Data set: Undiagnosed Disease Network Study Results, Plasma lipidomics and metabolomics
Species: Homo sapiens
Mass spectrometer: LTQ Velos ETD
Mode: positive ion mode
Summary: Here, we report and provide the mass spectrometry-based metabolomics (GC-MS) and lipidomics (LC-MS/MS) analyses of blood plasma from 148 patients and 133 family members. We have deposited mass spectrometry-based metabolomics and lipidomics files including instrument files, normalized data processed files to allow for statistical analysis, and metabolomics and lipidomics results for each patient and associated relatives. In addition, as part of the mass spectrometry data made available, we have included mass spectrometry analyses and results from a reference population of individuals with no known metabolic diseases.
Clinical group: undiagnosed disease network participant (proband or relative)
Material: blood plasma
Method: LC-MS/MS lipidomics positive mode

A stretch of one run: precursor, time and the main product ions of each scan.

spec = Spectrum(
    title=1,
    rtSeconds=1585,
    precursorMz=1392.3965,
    mz_array=np.array([613.4783, 768.5223, 821.8276, 984.6989, 1111.8068, 1205.9573, 1296.1786, 1331.7429, 1333.1924, 1342.1958, 1346.9677, 1356.9067, 1365.7349, 1374.5708]),
    intensity_array=np.array([78, 31, 64, 80, 37, 65, 18, 45, 28, 74, 69, 100, 38, 27])
)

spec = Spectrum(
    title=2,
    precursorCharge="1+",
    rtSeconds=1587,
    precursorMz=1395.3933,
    mz_array=np.array([499.5180, 835.6248, 874.8970, 917.7820, 950.7422, 1038.5128, 1051.1537, 1133.6449, 1143.8969, 1191.3101, 1207.3363, 1220.2772, 1237.3130, 1248.2169, 1252.9299, 1318.7228, 1332.9497, 1335.3240, 1337.0276, 1349.2125, 1363.8000, 1377.4094]),
    intensity_array=np.array([41, 24, 45, 22, 25, 22, 13, 27, 27, 28, 14, 12, 17, 47, 37, 49, 29, 100, 58, 48, 26, 66])
)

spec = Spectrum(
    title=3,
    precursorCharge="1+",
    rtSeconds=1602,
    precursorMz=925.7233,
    mz_array=np.array([327.1832, 595.4758, 599.5336, 619.5262, 621.4838, 622.4940, 623.5002, 624.5447, 643.5233, 644.5314, 645.5165, 646.4944, 647.4944, 648.5875, 669.4963, 671.5452, 907.7348, 925.7308]),
    intensity_array=np.array([1, 1, 2, 1, 35, 7, 4, 1, 4, 1, 44, 11, 4, 1, 1, 1, 1, 100])
)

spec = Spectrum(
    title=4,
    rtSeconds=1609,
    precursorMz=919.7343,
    mz_array=np.array([317.1843, 318.1625, 319.1934, 623.5048, 625.5452, 626.5488, 637.4880, 638.5005, 639.5146, 902.9291]),
    intensity_array=np.array([100, 7, 2, 2, 22, 3, 82, 9, 2, 1])
)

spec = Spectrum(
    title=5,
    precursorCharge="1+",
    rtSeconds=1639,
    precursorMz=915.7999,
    mz_array=np.array([110.1234, 112.9764, 280.7726, 383.7256, 511.4004, 589.5233, 611.5003, 633.4798, 635.5103, 645.4781, 647.5081, 651.4943, 839.8385]),
    intensity_array=np.array([40, 37, 48, 41, 46, 64, 100, 80, 66, 38, 89, 58, 36])
)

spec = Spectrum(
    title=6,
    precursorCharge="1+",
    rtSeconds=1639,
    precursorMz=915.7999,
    mz_array=np.array([575.4478, 576.5106, 583.5923, 585.4305, 597.7018, 611.4919, 612.5222, 623.5258, 633.5583, 634.5119, 635.4966, 636.5839, 637.5881, 645.5298, 646.4265, 647.4533, 648.5610, 659.5604, 673.5605, 855.7881, 897.8506, 898.7512]),
    intensity_array=np.array([7, 9, 8, 14, 10, 100, 23, 18, 63, 20, 29, 12, 15, 23, 8, 45, 14, 20, 11, 10, 13, 13])
)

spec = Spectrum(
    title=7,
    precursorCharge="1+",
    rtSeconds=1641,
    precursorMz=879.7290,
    mz_array=np.array([575.5939, 576.6108, 595.5670, 596.6139, 597.5988, 598.5714, 599.5583, 600.5861, 601.5833, 621.5922, 622.5829, 623.5696, 624.5892, 625.6624]),
    intensity_array=np.array([4, 9, 11, 20, 48, 100, 32, 22, 7, 33, 85, 24, 10, 3])
)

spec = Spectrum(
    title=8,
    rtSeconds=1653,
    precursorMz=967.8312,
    mz_array=np.array([577.5908, 589.4651, 599.5905, 601.6329, 619.6700, 625.3631, 635.4585, 637.6879, 640.6387, 659.5175, 661.4365, 685.6104, 687.5619, 881.0637, 882.8085, 906.9573, 907.7275, 909.6248, 948.9012, 949.9763, 950.7648, 967.8221]),
    intensity_array=np.array([7, 3, 4, 3, 3, 4, 5, 6, 9, 5, 4, 6, 4, 3, 3, 6, 13, 5, 5, 8, 8, 100])
)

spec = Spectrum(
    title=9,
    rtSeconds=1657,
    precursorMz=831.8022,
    mz_array=np.array([523.5540, 524.5398, 525.5307, 549.6422, 570.6301, 571.6316, 572.6091, 575.5810, 577.6322, 603.6834, 813.8643, 814.8705]),
    intensity_array=np.array([11, 36, 34, 5, 24, 85, 100, 6, 3, 2, 2, 10])
)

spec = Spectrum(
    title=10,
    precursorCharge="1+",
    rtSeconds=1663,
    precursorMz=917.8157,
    mz_array=np.array([577.5437, 578.6168, 585.4400, 591.2601, 602.5731, 613.4569, 622.5804, 625.5999, 626.5927, 635.6665, 636.7647, 637.5787, 648.1065, 648.7364, 660.7665, 661.4371, 677.7643, 679.0255, 709.7155, 739.6818, 857.8481, 900.4041]),
    intensity_array=np.array([14, 28, 21, 16, 12, 94, 32, 25, 34, 100, 15, 26, 62, 29, 24, 16, 20, 13, 21, 12, 18, 52])
)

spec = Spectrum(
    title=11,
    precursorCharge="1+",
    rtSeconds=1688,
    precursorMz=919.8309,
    mz_array=np.array([577.5916, 607.7659, 613.6374, 615.6468, 625.5557, 627.6808, 635.7819, 637.6741, 663.6134, 664.4811, 882.8623, 902.0591]),
    intensity_array=np.array([59, 89, 32, 9, 42, 54, 58, 83, 100, 31, 41, 54])
)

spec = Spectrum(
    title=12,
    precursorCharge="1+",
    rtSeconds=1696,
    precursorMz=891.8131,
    mz_array=np.array([577.5944, 578.5619, 589.6657, 590.6431, 591.5870, 592.5479, 593.5632, 594.5507, 603.5261, 604.5256, 617.5749, 618.5598, 874.7601]),
    intensity_array=np.array([4, 6, 1, 3, 50, 100, 2, 2, 25, 53, 3, 9, 18])
)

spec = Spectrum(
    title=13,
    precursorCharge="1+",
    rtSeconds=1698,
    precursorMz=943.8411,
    mz_array=np.array([572.4961, 601.5975, 602.6406, 616.6505, 620.6461, 621.7072, 627.6750, 628.7727, 629.7074, 643.6796, 644.6821, 646.7595, 648.5635, 657.6527, 658.7033, 661.6153, 858.8152, 883.8145, 910.3408, 925.8204, 926.8622, 943.8355]),
    intensity_array=np.array([4, 8, 17, 10, 6, 9, 5, 4, 6, 10, 36, 13, 7, 7, 5, 4, 8, 51, 7, 38, 65, 100])
)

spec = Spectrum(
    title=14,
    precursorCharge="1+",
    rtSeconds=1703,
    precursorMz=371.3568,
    mz_array=np.array([135.0752, 147.0713, 149.1021, 161.0829, 162.0853, 175.1180, 176.0894, 190.1389, 203.1455, 204.1119, 216.1276, 217.2161, 230.1486, 234.1950, 243.2468, 244.1538, 245.2453, 258.1884, 259.2037, 260.2074, 274.1978, 288.2096]),
    intensity_array=np.array([30, 28, 25, 30, 35, 24, 25, 28, 23, 32, 41, 23, 31, 27, 43, 100, 29, 61, 33, 66, 47, 49])
)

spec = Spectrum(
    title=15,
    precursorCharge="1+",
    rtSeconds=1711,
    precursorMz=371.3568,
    mz_array=np.array([135.1078, 148.0703, 161.0916, 162.0708, 163.1047, 176.1084, 190.1073, 204.1237, 216.1267, 217.2007, 230.1411, 234.1912, 244.1739, 245.1794, 258.1949, 259.1746, 260.1877, 261.2776, 274.1975, 275.2565, 288.2102, 289.2036]),
    intensity_array=np.array([50, 35, 41, 49, 35, 48, 41, 46, 40, 40, 41, 53, 100, 70, 51, 54, 54, 38, 42, 39, 59, 50])
)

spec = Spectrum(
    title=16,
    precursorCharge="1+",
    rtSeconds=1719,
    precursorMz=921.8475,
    mz_array=np.array([565.5433, 576.6317, 579.6682, 605.6722, 615.5236, 623.0490, 624.6918, 625.3373, 634.5783, 637.7476, 639.5462, 641.1094, 642.6234, 643.5550, 665.5925, 717.0401, 793.6340, 825.6949, 832.6846, 853.6450, 863.5269, 903.7516]),
    intensity_array=np.array([22, 27, 18, 22, 34, 27, 33, 53, 29, 85, 59, 40, 39, 21, 73, 22, 34, 19, 34, 26, 29, 100])
)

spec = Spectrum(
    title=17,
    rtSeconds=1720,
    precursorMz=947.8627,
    mz_array=np.array([579.4998, 580.6296, 601.5781, 602.6302, 605.5995, 623.3008, 626.6086, 662.7346, 663.7476, 665.1102, 665.7584, 666.7204, 667.5761, 668.6132, 676.6929, 677.5690, 691.5001, 697.8001, 872.2124, 887.9665, 929.2023, 929.9910]),
    intensity_array=np.array([100, 51, 20, 21, 65, 36, 33, 24, 24, 43, 33, 20, 44, 27, 17, 28, 24, 19, 17, 57, 25, 47])
)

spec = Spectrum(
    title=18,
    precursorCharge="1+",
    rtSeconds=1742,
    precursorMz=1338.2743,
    mz_array=np.array([679.6704, 680.7277, 681.7856, 729.6298, 749.5581, 954.3096, 990.2975, 1176.8140, 1194.2041, 1207.1346, 1233.2764, 1270.6427, 1279.7659, 1285.1249, 1299.2579, 1302.3798, 1320.3530, 1321.4988, 1336.5742]),
    intensity_array=np.array([9, 100, 16, 9, 4, 6, 19, 9, 8, 10, 14, 17, 8, 8, 18, 17, 11, 71, 11])
)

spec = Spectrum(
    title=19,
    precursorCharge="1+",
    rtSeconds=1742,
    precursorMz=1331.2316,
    mz_array=np.array([473.0866, 672.7636, 673.7073, 679.4501, 680.7292, 892.8862, 962.5464, 1174.0938, 1198.8555, 1243.3887, 1244.6857, 1273.9417, 1289.9253, 1299.0165]),
    intensity_array=np.array([13, 4, 47, 6, 100, 11, 19, 10, 10, 11, 17, 16, 12, 27])
)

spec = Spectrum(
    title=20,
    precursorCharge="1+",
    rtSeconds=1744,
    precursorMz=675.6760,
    mz_array=np.array([305.2659, 306.2645, 307.3079, 308.2409, 369.3736, 370.3259, 372.4282, 658.7985]),
    intensity_array=np.array([61, 100, 40, 1, 27, 4, 1, 1])
)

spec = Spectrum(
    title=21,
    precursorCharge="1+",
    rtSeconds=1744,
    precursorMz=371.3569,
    mz_array=np.array([135.1005, 147.1221, 148.0844, 149.1751, 161.1369, 162.1974, 176.2017, 190.1819, 204.1958, 216.2109, 220.2493, 230.2485, 234.2741, 243.2555, 244.2376, 245.2325, 258.2732, 259.2878, 260.2967, 274.2937, 288.3414, 289.3557]),
    intensity_array=np.array([31, 34, 32, 29, 35, 39, 33, 30, 45, 46, 34, 36, 46, 43, 100, 49, 64, 55, 52, 46, 50, 28])
)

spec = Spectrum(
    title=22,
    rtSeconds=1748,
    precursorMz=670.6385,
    mz_array=np.array([175.1719, 176.0234, 232.2796, 235.1796, 244.2911, 271.2054, 303.3257, 369.3304, 370.3915, 371.3468, 383.3175, 437.5347, 463.5422, 515.2764, 528.0975, 583.5604, 597.6572, 610.6235, 611.6703, 612.4446, 652.5933, 653.9131]),
    intensity_array=np.array([6, 3, 4, 3, 4, 6, 100, 35, 60, 36, 10, 4, 5, 4, 4, 6, 8, 6, 9, 18, 9, 10])
)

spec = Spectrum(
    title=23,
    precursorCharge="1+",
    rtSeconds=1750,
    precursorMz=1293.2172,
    mz_array=np.array([330.2681, 884.5925, 958.8307, 1042.0197, 1095.8864, 1100.7223, 1101.8433, 1109.9939, 1111.7937, 1160.8320, 1217.3076, 1233.3099, 1236.6632, 1238.9670, 1249.0211, 1250.8657, 1256.0132, 1263.3063, 1267.9578, 1275.1040, 1276.7285, 1280.9495]),
    intensity_array=np.array([19, 32, 19, 73, 27, 25, 17, 15, 22, 26, 20, 18, 28, 30, 22, 27, 15, 13, 15, 100, 21, 15])
)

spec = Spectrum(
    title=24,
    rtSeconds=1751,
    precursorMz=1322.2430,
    mz_array=np.array([292.0953, 761.6177, 850.3966, 856.1962, 926.7599, 979.8629, 987.7285, 1041.3818, 1042.0253, 1118.4042, 1174.3972, 1186.7969, 1202.2301, 1206.7148, 1207.6714, 1235.3322, 1263.7108, 1266.9004, 1275.8910, 1286.6667, 1287.8425, 1304.1958]),
    intensity_array=np.array([25, 25, 41, 49, 46, 44, 32, 56, 28, 38, 28, 44, 57, 97, 23, 76, 49, 28, 28, 46, 45, 100])
)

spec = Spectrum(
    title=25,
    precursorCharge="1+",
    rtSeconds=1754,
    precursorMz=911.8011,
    mz_array=np.array([599.4928, 600.5128, 601.5238, 605.5422, 606.5615, 607.5781, 608.5515, 627.5577, 628.5183, 629.5121, 630.5026, 633.5728, 655.5384, 656.5491, 911.7962]),
    intensity_array=np.array([6, 1, 3, 6, 1, 4, 1, 62, 10, 30, 4, 1, 11, 1, 100])
)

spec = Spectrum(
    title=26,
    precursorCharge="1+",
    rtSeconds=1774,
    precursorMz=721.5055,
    mz_array=np.array([351.1866, 352.2532, 353.2294, 397.4123, 579.0891, 595.4312, 597.5282, 615.4374, 636.4397, 637.3057, 639.0521, 639.9463, 647.4431, 653.2074, 654.2047, 661.1976, 662.3494, 663.3256, 677.1630, 702.7205, 703.5024, 704.6635]),
    intensity_array=np.array([53, 55, 66, 28, 35, 30, 91, 20, 100, 39, 46, 31, 19, 41, 22, 88, 51, 92, 39, 27, 91, 43])
)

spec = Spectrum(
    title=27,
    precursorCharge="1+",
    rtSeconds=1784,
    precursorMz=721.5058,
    mz_array=np.array([184.0760, 351.2745, 352.2905, 353.2255, 397.3304, 464.4949, 585.3828, 597.5987, 615.1628, 623.3916, 636.2810, 639.1791, 640.0677, 647.8725, 653.3719, 654.1393, 661.3416, 663.3431, 677.0650, 678.8383, 702.4891, 703.8344]),
    intensity_array=np.array([19, 35, 53, 54, 47, 25, 21, 100, 26, 25, 50, 76, 32, 37, 47, 24, 89, 84, 31, 20, 25, 62])
)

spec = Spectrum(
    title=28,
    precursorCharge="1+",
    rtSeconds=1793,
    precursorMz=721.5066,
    mz_array=np.array([352.2386, 353.2386, 397.3220, 571.1998, 581.1627, 597.3571, 598.3682, 623.6562, 635.5076, 636.3008, 637.2335, 639.3800, 640.3348, 647.4933, 661.5236, 662.3668, 663.3740, 678.4756, 694.6224, 702.5261, 703.6213, 704.8942]),
    intensity_array=np.array([45, 57, 38, 29, 26, 88, 22, 30, 24, 62, 30, 81, 34, 32, 34, 27, 60, 26, 27, 29, 100, 39])
)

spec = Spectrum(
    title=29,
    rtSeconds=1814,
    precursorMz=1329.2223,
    mz_array=np.array([540.8189, 809.5456, 1082.2994, 1101.1234, 1128.1555, 1184.6178, 1218.0743, 1244.4230, 1247.1431, 1248.1277, 1256.5237, 1260.8906, 1268.3722, 1269.4750, 1271.0226, 1271.9291, 1282.9474, 1285.3981, 1287.1185, 1301.3243, 1310.9264, 1312.1545]),
    intensity_array=np.array([30, 29, 40, 36, 29, 37, 28, 51, 35, 25, 43, 35, 26, 61, 70, 78, 43, 47, 35, 29, 27, 100])
)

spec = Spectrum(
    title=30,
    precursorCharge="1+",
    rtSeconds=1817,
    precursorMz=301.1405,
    mz_array=np.array([133.9458, 140.8219, 165.0594, 171.0331, 187.0726, 197.0963, 207.0787, 210.8011, 219.0941, 227.0114, 231.1301, 240.1594, 241.0559, 245.0771, 258.9473, 265.2168, 283.2747, 301.1439]),
    intensity_array=np.array([12, 5, 9, 19, 7, 8, 9, 6, 9, 13, 17, 7, 42, 39, 9, 3, 100, 67])
)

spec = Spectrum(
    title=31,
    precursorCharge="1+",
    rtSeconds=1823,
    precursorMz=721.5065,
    mz_array=np.array([353.2706, 397.3278, 497.2743, 557.2967, 595.3743, 597.5538, 618.1278, 623.6619, 632.8583, 635.2734, 636.4100, 637.1534, 639.4991, 647.4084, 653.0821, 660.6735, 661.4500, 662.7868, 663.5274, 702.7866, 703.6613, 704.6047]),
    intensity_array=np.array([30, 38, 23, 38, 32, 98, 28, 26, 22, 27, 58, 52, 100, 22, 63, 28, 76, 25, 43, 64, 84, 22])
)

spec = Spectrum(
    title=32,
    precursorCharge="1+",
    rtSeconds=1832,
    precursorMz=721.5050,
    mz_array=np.array([351.2393, 397.1298, 557.2085, 571.3688, 591.3578, 595.3535, 597.5028, 605.4109, 623.7014, 636.1755, 637.2521, 639.2640, 653.2061, 661.7230, 662.6094, 663.4713, 676.3381, 677.4785, 702.7373, 703.6471, 704.5811, 721.5026]),
    intensity_array=np.array([5, 12, 10, 11, 6, 5, 25, 8, 5, 30, 9, 20, 9, 20, 6, 22, 6, 14, 10, 14, 8, 100])
)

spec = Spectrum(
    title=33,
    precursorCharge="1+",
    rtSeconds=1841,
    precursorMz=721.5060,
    mz_array=np.array([352.2180, 571.4654, 579.2225, 581.0620, 597.4128, 617.2772, 635.4623, 636.2885, 637.1469, 639.1341, 640.1219, 653.0911, 653.9439, 660.7327, 661.7012, 662.4825, 663.4683, 674.9304, 676.8889, 702.7580, 703.5818, 704.5173]),
    intensity_array=np.array([49, 51, 42, 42, 58, 25, 42, 93, 65, 81, 40, 69, 28, 31, 72, 36, 100, 26, 30, 52, 50, 51])
)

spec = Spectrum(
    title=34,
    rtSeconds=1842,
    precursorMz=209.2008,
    mz_array=np.array([139.1365, 147.1832, 149.0504, 150.1126, 163.1988, 165.2045, 167.0406, 168.1808, 173.1803, 189.0760, 191.0791]),
    intensity_array=np.array([9, 2, 100, 2, 2, 2, 66, 2, 2, 3, 92])
)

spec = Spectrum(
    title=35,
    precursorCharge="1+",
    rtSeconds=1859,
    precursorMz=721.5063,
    mz_array=np.array([397.3851, 423.3274, 549.4304, 569.1202, 571.3268, 581.2142, 582.1817, 586.1254, 595.4536, 597.5590, 635.8315, 636.6933, 639.0964, 639.9707, 653.2034, 654.2610, 661.3247, 662.2498, 663.4874, 677.5515, 703.7599, 704.7579]),
    intensity_array=np.array([25, 17, 25, 45, 20, 22, 21, 18, 23, 93, 76, 100, 66, 29, 47, 19, 48, 30, 44, 18, 98, 41])
)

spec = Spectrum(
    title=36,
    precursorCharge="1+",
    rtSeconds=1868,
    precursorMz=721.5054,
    mz_array=np.array([353.3438, 397.3763, 503.9012, 557.3889, 558.2740, 581.2273, 589.1391, 595.4508, 597.5937, 632.3915, 635.7963, 636.5798, 637.2283, 639.3287, 652.9409, 661.3415, 662.2661, 663.5332, 677.2661, 702.7991, 703.5958, 704.3741]),
    intensity_array=np.array([16, 28, 15, 15, 24, 21, 19, 16, 56, 17, 29, 25, 23, 66, 26, 55, 16, 100, 18, 44, 58, 42])
)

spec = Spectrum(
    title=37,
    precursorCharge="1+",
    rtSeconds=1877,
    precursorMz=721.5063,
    mz_array=np.array([351.3622, 352.2642, 397.3381, 496.4109, 575.7294, 595.6298, 597.7828, 634.9822, 636.1732, 637.2629, 638.5402, 639.3608, 640.0522, 653.1877, 661.5012, 663.3857, 664.4117, 677.4370, 685.5800, 702.7617, 703.5145, 704.7399]),
    intensity_array=np.array([25, 21, 53, 20, 20, 32, 42, 26, 69, 22, 37, 50, 21, 48, 78, 100, 37, 20, 31, 26, 59, 47])
)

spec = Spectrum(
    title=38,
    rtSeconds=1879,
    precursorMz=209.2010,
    mz_array=np.array([133.0820, 149.0159, 163.2053, 167.0241, 173.1309, 189.9869, 191.0850, 192.2148]),
    intensity_array=np.array([1, 100, 2, 58, 2, 5, 90, 1])
)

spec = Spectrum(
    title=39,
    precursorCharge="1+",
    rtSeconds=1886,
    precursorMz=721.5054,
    mz_array=np.array([353.2444, 397.3016, 549.5660, 571.3081, 575.4312, 580.0941, 595.5065, 597.6564, 623.7654, 634.8251, 636.1611, 637.1651, 639.2422, 640.2512, 653.2643, 654.1909, 661.4739, 663.6040, 686.2336, 702.8237, 703.7012, 704.5872]),
    intensity_array=np.array([23, 34, 18, 20, 29, 17, 24, 29, 19, 25, 61, 33, 100, 31, 40, 23, 63, 38, 19, 38, 56, 37])
)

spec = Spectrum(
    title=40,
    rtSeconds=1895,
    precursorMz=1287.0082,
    mz_array=np.array([917.7169, 918.6900, 919.6776, 920.7249, 1287.0248]),
    intensity_array=np.array([40, 34, 2, 1, 100])
)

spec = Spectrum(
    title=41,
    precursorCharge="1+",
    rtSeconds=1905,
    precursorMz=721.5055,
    mz_array=np.array([397.3865, 469.2862, 533.6027, 563.2498, 571.8995, 585.3860, 595.4798, 597.5609, 615.3612, 635.4166, 636.4391, 637.2107, 639.2051, 640.3217, 653.1285, 654.2206, 660.7368, 661.4539, 663.5541, 675.7045, 702.7104, 703.7290]),
    intensity_array=np.array([25, 18, 19, 18, 24, 38, 24, 79, 21, 28, 61, 20, 100, 28, 30, 29, 36, 62, 97, 21, 39, 93])
)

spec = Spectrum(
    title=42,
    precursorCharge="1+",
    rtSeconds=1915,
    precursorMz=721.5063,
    mz_array=np.array([397.3263, 493.3461, 571.8817, 595.3682, 597.5775, 598.8277, 605.2108, 617.9408, 623.1873, 634.8985, 636.3292, 637.1858, 639.1516, 640.1263, 654.2709, 661.5046, 662.4003, 663.4600, 677.4514, 685.7554, 702.7788, 703.5602]),
    intensity_array=np.array([54, 21, 22, 26, 85, 23, 25, 27, 22, 40, 100, 46, 66, 34, 35, 49, 39, 59, 41, 24, 43, 78])
)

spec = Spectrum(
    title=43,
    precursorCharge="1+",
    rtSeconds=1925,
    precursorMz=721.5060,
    mz_array=np.array([397.1207, 558.0359, 571.0850, 581.3918, 582.2512, 585.0374, 592.6883, 595.4890, 597.5256, 623.5340, 636.2995, 637.2590, 638.5309, 639.3105, 640.1692, 654.0118, 661.4710, 663.6351, 677.3365, 702.6924, 703.6064, 704.7228]),
    intensity_array=np.array([54, 20, 32, 26, 21, 21, 26, 29, 76, 25, 78, 33, 20, 82, 33, 35, 96, 83, 25, 46, 100, 42])
)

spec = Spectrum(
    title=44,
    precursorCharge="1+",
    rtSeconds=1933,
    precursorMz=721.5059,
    mz_array=np.array([465.0132, 466.2419, 571.2330, 575.5247, 579.2284, 581.2958, 584.9911, 596.2489, 597.6661, 623.1565, 633.5031, 636.2458, 637.2348, 639.3610, 653.1245, 661.6220, 663.0168, 663.7026, 675.5219, 702.7800, 703.8217, 704.6569]),
    intensity_array=np.array([20, 19, 23, 25, 23, 20, 36, 21, 73, 32, 23, 100, 45, 77, 35, 45, 24, 56, 28, 48, 51, 25])
)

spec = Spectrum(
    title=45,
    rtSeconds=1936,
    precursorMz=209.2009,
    mz_array=np.array([108.0145, 135.0867, 149.0326, 150.0766, 153.1461, 167.0631, 168.0505, 191.1218]),
    intensity_array=np.array([1, 1, 100, 1, 1, 48, 1, 62])
)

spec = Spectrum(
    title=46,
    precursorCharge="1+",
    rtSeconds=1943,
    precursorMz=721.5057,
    mz_array=np.array([395.2308, 397.2342, 437.3478, 493.3491, 571.1318, 575.6327, 597.5630, 606.5148, 636.2513, 637.1006, 639.2101, 640.2311, 653.0606, 654.1613, 661.4080, 663.2637, 664.1259, 675.7450, 694.6035, 702.4329, 703.5696, 704.6619]),
    intensity_array=np.array([20, 34, 18, 20, 22, 21, 44, 20, 100, 51, 83, 31, 46, 34, 86, 99, 30, 25, 19, 22, 58, 29])
)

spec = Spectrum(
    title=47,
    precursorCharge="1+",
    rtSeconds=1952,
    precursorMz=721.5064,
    mz_array=np.array([373.0870, 397.2451, 580.4487, 591.5273, 595.3898, 597.6430, 605.3738, 634.7639, 636.3575, 639.1742, 640.1712, 647.6820, 653.1602, 653.9263, 660.8978, 661.6451, 663.3874, 664.2449, 694.0684, 702.7578, 703.6270, 704.5020]),
    intensity_array=np.array([18, 27, 19, 18, 29, 75, 19, 20, 81, 62, 78, 27, 32, 29, 38, 47, 93, 18, 18, 47, 100, 36])
)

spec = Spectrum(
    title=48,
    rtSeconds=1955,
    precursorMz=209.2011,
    mz_array=np.array([123.0723, 149.0132, 149.9101, 151.0249, 163.1668, 167.0064, 167.9417, 181.1644, 190.0784, 191.0881, 192.2015]),
    intensity_array=np.array([1, 100, 1, 3, 1, 55, 1, 1, 4, 90, 3])
)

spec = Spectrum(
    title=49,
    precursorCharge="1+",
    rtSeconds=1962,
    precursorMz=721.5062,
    mz_array=np.array([397.3318, 555.3633, 581.7824, 595.3290, 597.5960, 623.5571, 635.2856, 636.4226, 637.1989, 639.2279, 640.1092, 647.5372, 653.0020, 653.8633, 661.6011, 663.5302, 677.3217, 685.6918, 694.3676, 702.9295, 703.8109, 704.5582]),
    intensity_array=np.array([55, 24, 24, 38, 62, 41, 39, 60, 32, 77, 58, 36, 35, 33, 100, 100, 20, 37, 25, 71, 97, 58])
)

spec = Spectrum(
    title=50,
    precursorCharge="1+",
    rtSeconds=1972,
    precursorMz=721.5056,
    mz_array=np.array([397.2610, 557.4662, 571.2076, 581.0847, 597.6069, 633.4544, 635.0358, 636.2457, 637.1841, 639.3068, 653.1602, 661.0466, 662.1411, 663.1470, 675.4355, 677.0406, 678.8508, 696.1340, 702.6793, 703.5460, 704.5485, 709.9021]),
    intensity_array=np.array([40, 41, 31, 30, 24, 32, 44, 87, 53, 84, 55, 80, 34, 56, 28, 24, 30, 25, 56, 100, 44, 36])
)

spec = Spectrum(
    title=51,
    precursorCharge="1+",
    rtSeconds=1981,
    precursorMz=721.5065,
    mz_array=np.array([297.3694, 397.3907, 444.9515, 484.3338, 557.2551, 571.2572, 580.3286, 595.5190, 596.5761, 597.6035, 635.2602, 636.3618, 637.1774, 639.3383, 640.1636, 654.0825, 661.7316, 663.4337, 679.4587, 702.9619, 703.6560, 704.6387]),
    intensity_array=np.array([19, 34, 22, 19, 23, 23, 19, 19, 18, 81, 27, 86, 36, 65, 21, 62, 48, 34, 21, 56, 100, 26])
)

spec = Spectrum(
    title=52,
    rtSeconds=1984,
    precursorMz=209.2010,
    mz_array=np.array([69.0212, 139.1307, 149.0185, 150.1983, 151.1956, 153.1479, 166.0862, 167.0537, 168.0229, 182.2256, 190.9908]),
    intensity_array=np.array([2, 7, 100, 1, 2, 1, 3, 47, 2, 5, 87])
)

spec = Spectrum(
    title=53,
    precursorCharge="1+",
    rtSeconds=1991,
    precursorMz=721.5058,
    mz_array=np.array([387.2548, 397.3900, 571.0662, 579.2617, 585.2090, 595.3170, 597.5417, 602.8445, 636.3906, 639.2632, 640.0433, 647.5036, 653.2464, 654.1837, 658.6182, 661.1294, 662.0076, 663.2865, 702.6987, 703.6461, 704.4965, 712.8252]),
    intensity_array=np.array([33, 25, 36, 25, 42, 38, 73, 28, 74, 86, 35, 31, 54, 24, 26, 100, 41, 30, 28, 75, 41, 40])
)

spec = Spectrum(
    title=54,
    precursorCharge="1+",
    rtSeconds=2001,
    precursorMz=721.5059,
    mz_array=np.array([572.1264, 579.1455, 581.8693, 585.8305, 595.3417, 597.4346, 623.5383, 635.7756, 636.6469, 639.1733, 640.2119, 653.0737, 654.2001, 660.6735, 661.6044, 662.7858, 663.5463, 702.9075, 703.7653, 704.4312, 709.6467, 721.5034]),
    intensity_array=np.array([8, 7, 6, 7, 15, 8, 6, 15, 19, 31, 13, 16, 5, 9, 25, 7, 17, 15, 24, 6, 6, 100])
)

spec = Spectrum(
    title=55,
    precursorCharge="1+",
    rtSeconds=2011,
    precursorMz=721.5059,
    mz_array=np.array([387.4084, 397.3661, 462.3112, 561.5780, 569.2062, 581.0226, 597.5659, 606.0649, 636.2902, 637.2614, 639.5329, 640.5995, 647.5255, 653.3080, 654.0522, 661.5231, 663.5823, 675.6201, 677.0329, 702.7991, 703.7315, 704.7973]),
    intensity_array=np.array([23, 45, 17, 20, 22, 21, 62, 21, 63, 40, 66, 18, 28, 32, 35, 100, 96, 19, 28, 38, 90, 19])
)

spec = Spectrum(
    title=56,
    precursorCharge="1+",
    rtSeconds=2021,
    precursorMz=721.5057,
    mz_array=np.array([397.3756, 445.2188, 465.2610, 557.1345, 571.0872, 595.4490, 597.5538, 633.5287, 636.1779, 637.1584, 639.3080, 640.2692, 647.1644, 649.9271, 652.9828, 654.2043, 661.6439, 662.6339, 663.6815, 675.5547, 703.6608, 704.7361]),
    intensity_array=np.array([30, 18, 20, 22, 23, 35, 70, 18, 81, 44, 82, 31, 22, 24, 22, 35, 47, 41, 45, 30, 100, 22])
)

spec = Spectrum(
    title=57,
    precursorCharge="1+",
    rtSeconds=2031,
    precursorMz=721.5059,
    mz_array=np.array([397.3729, 479.3535, 533.4811, 554.4822, 594.9180, 597.6970, 615.3262, 617.6821, 623.5906, 636.1838, 637.1011, 639.1797, 640.0405, 653.2463, 661.4233, 662.6631, 663.5775, 677.6541, 678.2799, 702.7928, 703.7322, 704.6581]),
    intensity_array=np.array([63, 18, 25, 23, 20, 38, 18, 18, 23, 81, 18, 100, 76, 45, 55, 29, 60, 17, 24, 49, 79, 38])
)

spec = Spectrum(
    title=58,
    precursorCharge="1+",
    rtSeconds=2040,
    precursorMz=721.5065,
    mz_array=np.array([397.2161, 555.4012, 571.2085, 572.1205, 574.7240, 579.1816, 597.6188, 620.2505, 623.5593, 635.2426, 636.4805, 637.3249, 638.9755, 639.9359, 653.1400, 654.1813, 661.4240, 662.5185, 663.4941, 674.4999, 703.2257, 703.9310]),
    intensity_array=np.array([41, 18, 15, 19, 15, 20, 45, 17, 15, 17, 62, 24, 38, 71, 30, 40, 100, 23, 45, 20, 55, 58])
)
